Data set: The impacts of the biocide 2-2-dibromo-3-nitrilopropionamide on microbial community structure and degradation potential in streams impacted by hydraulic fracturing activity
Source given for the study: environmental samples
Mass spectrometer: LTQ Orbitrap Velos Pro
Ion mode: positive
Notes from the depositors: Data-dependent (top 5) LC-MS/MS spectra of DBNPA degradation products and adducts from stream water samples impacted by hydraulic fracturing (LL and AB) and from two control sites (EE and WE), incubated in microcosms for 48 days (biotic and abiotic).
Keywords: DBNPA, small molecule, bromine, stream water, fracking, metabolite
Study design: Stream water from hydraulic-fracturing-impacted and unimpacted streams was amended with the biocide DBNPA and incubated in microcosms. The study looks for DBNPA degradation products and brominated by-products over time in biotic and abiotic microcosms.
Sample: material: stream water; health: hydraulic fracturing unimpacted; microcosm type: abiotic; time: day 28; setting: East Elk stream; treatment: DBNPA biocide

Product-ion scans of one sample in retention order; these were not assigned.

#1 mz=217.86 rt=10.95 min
strong (>30%): 136.9473 138.9452
medium (5-30%): 107.9445 109.9424 120.0237 135.9395 137.9374 155.0705 199.0967
weak (<5%): 156.0739

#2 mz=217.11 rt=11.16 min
strong (>30%): 136.9472 138.9451
medium (5-30%): 107.9444 109.9423 120.0237 135.9394 137.9373
weak (<5%): 74.0236 155.0703

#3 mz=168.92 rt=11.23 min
strong (>30%): 120.0237 125.9737
medium (5-30%): 119.9513 127.0392 136.0633 140.9526 142.1716 150.9137 151.0756 151.1122

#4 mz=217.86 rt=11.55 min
strong (>30%): 136.9473 138.9452 155.0704
medium (5-30%): 107.9444 109.9424 120.0237 135.9394 137.9373 156.0738 199.0967

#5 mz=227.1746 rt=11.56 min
strong (>30%): 120.0237 210.1683
weak (<5%): 99.9690 100.1120 169.9299

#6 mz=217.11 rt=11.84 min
strong (>30%): 155.0704 173.0809 199.0966
medium (5-30%): 111.0441 120.0237 136.9472 138.9451
weak (<5%): 107.9443 109.9423 111.0804

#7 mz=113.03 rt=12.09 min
strong (>30%): 61.9009 74.9845 80.0964 95.0494 105.9347 107.8889

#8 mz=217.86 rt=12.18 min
strong (>30%): 155.0704 199.0966
medium (5-30%): 107.9445 120.0237 135.9394 136.9472 137.9374 138.9452 156.0738 173.0809

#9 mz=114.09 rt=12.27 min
strong (>30%): 72.9370 79.0542 96.0808
medium (5-30%): 54.0799 85.0162 100.0748 107.9314

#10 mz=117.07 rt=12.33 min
strong (>30%): 55.0353 61.9649 76.0394 88.8659 102.8635 105.9346 109.8567

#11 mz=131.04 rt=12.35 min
strong (>30%): 112.9558 120.0236
weak (<5%): 89.9398 119.9500

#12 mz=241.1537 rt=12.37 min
strong (>30%): 223.1442
medium (5-30%): 114.0914 120.0237 143.1179 205.1336 224.1282
weak (<5%): 100.1121 113.1073 197.0671 224.0300

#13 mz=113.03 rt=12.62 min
strong (>30%): 89.0517 93.0617 95.0493
medium (5-30%): 56.0681 78.9957 79.0391 89.0439 106.0381

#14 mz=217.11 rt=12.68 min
strong (>30%): 155.0705 173.0811 199.0968
medium (5-30%): 111.0442
weak (<5%): 111.0806 136.9473 138.9452

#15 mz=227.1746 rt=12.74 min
strong (>30%): 209.1652
medium (5-30%): 100.1123 227.1759
weak (<5%): 117.1389

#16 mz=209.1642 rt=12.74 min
strong (>30%): 100.1122 139.0869 209.1653
medium (5-30%): 110.0603 127.0869
weak (<5%): 82.0653 83.0856 96.0810 190.9336 192.1387

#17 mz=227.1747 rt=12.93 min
strong (>30%): 209.1652
medium (5-30%): 100.1123 227.1759
weak (<5%): 117.1389

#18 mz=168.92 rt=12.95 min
strong (>30%): 120.0238 125.9738
medium (5-30%): 123.0806 127.0392 139.9532 151.0759 151.0865 157.0465 158.9633
weak (<5%): 124.0404

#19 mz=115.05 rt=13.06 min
strong (>30%): 76.9205 82.9426 97.0396 97.0650 100.0981 105.9349

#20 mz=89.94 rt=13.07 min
strong (>30%): 77.9988 82.9966 87.0041
medium (5-30%): 68.9937 75.0125 78.9990 81.0372 83.9969 86.8632 88.0044

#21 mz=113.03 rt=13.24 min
strong (>30%): 57.0211 95.0493 105.9350
medium (5-30%): 74.8851

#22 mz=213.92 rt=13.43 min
strong (>30%): 120.0237 158.0272 195.9123 196.1336 213.9230
medium (5-30%): 141.0007 169.9301
weak (<5%): 169.9210 184.7901 187.2018

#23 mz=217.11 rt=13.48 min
strong (>30%): 155.0705 173.0811 199.0968
medium (5-30%): 111.0442
weak (<5%): 111.0806 120.0238 138.9453

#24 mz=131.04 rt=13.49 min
strong (>30%): 112.9560
medium (5-30%): 120.0238
weak (<5%): 89.9397 123.9453

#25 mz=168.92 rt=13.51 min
strong (>30%): 120.0238 125.9739
medium (5-30%): 123.0809 139.9530 140.9533 150.9146 151.0755 158.9639
weak (<5%): 141.0661 149.9072

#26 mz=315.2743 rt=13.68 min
strong (>30%): 120.0238 241.0040
medium (5-30%): 217.0511 227.1759 252.8288 270.8394
weak (<5%): 207.8694 233.1275 288.8505 297.8990

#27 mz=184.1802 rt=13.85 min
strong (>30%): 139.1233 167.1546
medium (5-30%): 96.0809 98.0966 120.0238 126.1280 166.9590
weak (<5%): 105.0337 106.0371 184.1812

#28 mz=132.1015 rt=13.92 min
strong (>30%): 88.0758
medium (5-30%): 114.0915 120.0238

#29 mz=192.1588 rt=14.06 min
strong (>30%): 174.1491
medium (5-30%): 156.1387 192.1598
weak (<5%): 116.1072

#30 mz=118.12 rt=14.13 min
strong (>30%): 100.1120
medium (5-30%): 99.0997 101.1153
weak (<5%): 98.0963 100.0756

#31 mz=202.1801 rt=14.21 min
strong (>30%): 146.1176 202.1802
medium (5-30%): 62.0600 84.0807 123.1169 184.1696
weak (<5%): 88.0758 120.0236 128.1069

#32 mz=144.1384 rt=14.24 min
strong (>30%): 72.0807 98.0964 100.1121 116.1070 126.1278
medium (5-30%): 74.0964 84.0807 120.0236 129.1149 144.1383

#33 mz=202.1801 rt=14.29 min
strong (>30%): 120.0236
medium (5-30%): 98.1133 103.0947 109.1298 129.9916 167.9111 182.2149

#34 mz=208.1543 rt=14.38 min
strong (>30%): 146.1176 150.1125
medium (5-30%): 88.0756 96.0808 132.1019
weak (<5%): 70.0651 94.0651 114.0913 190.1439 208.1544

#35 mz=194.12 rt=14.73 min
strong (>30%): 135.0441
medium (5-30%): 120.0237 175.9195 194.1175
weak (<5%): 170.9142

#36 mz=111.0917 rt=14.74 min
strong (>30%): 51.9644 52.9964 57.9476 58.9042 73.0512 75.0983 86.9093 95.0642 108.9216

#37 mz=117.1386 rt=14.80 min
strong (>30%): 100.1121
weak (<5%): 58.0648 59.9521 80.1101

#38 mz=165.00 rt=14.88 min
strong (>30%): 147.9757
medium (5-30%): 58.0645 86.0838 119.9443 120.0236
weak (<5%): 75.9085 123.8612 137.0968 140.8320 148.9059

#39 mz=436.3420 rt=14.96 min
strong (>30%): 391.2844
medium (5-30%): 120.0237 322.9164 324.9129 337.2319 337.9728 375.8378
weak (<5%): 149.0228 344.9960 417.7911

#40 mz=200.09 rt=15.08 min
strong (>30%): 108.0444 171.0916 171.9303 172.0997 195.9304
medium (5-30%): 120.0238 143.0247 170.9869 182.1189 184.0762

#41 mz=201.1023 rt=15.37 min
strong (>30%): 108.0444 201.1024
weak (<5%): 120.0235 171.0918 172.0996 184.0757

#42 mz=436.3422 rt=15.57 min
strong (>30%): 391.2845
medium (5-30%): 119.9953 120.0235 256.1622 322.9163 337.2312 337.9722 375.8372 392.8394 418.3253

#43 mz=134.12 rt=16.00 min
strong (>30%): 72.0807 116.1070
medium (5-30%): 53.9873 54.9081 82.9113 89.9069 100.0287 119.1551 120.0235 130.8320

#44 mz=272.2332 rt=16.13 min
strong (>30%): 226.9279 255.1703
medium (5-30%): 120.0236 244.9377 255.2090 256.0214
weak (<5%): 103.1338 159.9956 199.2173 201.9736

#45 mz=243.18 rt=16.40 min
strong (>30%): 193.1385
medium (5-30%): 173.1229 196.9535 215.1516
weak (<5%): 123.1169 181.9303 225.9774 226.1439 227.9354

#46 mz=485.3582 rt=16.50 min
strong (>30%): 184.1697 185.1730 302.1963 303.1997 385.2698 386.2733
medium (5-30%): 202.1075 345.2381 346.2423
weak (<5%): 425.3086

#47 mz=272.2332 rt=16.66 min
strong (>30%): 226.9278 255.1702
medium (5-30%): 75.0443 120.0237 165.7923 180.2007 182.1533 199.2175 244.9373 256.0218

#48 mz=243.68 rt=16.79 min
strong (>30%): 193.1385
medium (5-30%): 173.1229 215.1516
weak (<5%): 123.1168

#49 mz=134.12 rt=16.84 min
strong (>30%): 116.1070 120.0236
medium (5-30%): 59.0641 72.0807 76.9931 77.0534 84.0102 99.9788 106.0082 111.0525

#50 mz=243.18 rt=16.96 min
strong (>30%): 193.1384
medium (5-30%): 173.1229 215.1516
weak (<5%): 123.1168 196.9534 226.1438

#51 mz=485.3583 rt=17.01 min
strong (>30%): 184.1696 185.1729 302.1960 303.1996 385.2695 386.2731
medium (5-30%): 202.1073 345.2379 346.2422
weak (<5%): 425.3095

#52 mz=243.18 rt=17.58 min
strong (>30%): 193.1385
medium (5-30%): 173.1229 196.9536 215.1516
weak (<5%): 123.1169 181.9301 226.1440 227.9356

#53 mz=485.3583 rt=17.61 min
strong (>30%): 184.1697 185.1730 302.1961 303.1998 385.2693 386.2732
medium (5-30%): 202.1074 345.2400 346.2420
weak (<5%): 381.9285

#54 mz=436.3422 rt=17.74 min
strong (>30%): 391.2844
medium (5-30%): 120.0239 166.8046 218.9590 243.2043 306.9709 322.9175 324.9133 337.2317 389.8534

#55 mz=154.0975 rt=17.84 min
strong (>30%): 137.0710
medium (5-30%): 84.0807 111.0917 126.1026 127.0866
weak (<5%): 109.0761 126.0662

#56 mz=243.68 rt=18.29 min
strong (>30%): 193.1385
medium (5-30%): 123.1169 173.1229 215.1516
weak (<5%): 196.9534 225.9774

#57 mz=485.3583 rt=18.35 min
strong (>30%): 184.1697 302.1963 303.1999 386.2733
medium (5-30%): 185.1730 346.2414 385.2693 424.3056 425.3092
weak (<5%): 202.1075

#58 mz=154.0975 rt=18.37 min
strong (>30%): 111.0916 137.0710
medium (5-30%): 84.0807 126.1026 127.0866
weak (<5%): 109.0759 120.0236

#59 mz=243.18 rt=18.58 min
strong (>30%): 193.1385
medium (5-30%): 123.1169 173.1228 196.9535 215.1516
weak (<5%): 181.9301 197.9612 224.9930 225.9774 226.1440

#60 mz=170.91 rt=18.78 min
strong (>30%): 120.0236 154.0498
medium (5-30%): 58.8936 61.9020 114.8674 132.8450 146.0804 148.8711 152.9035 153.8116
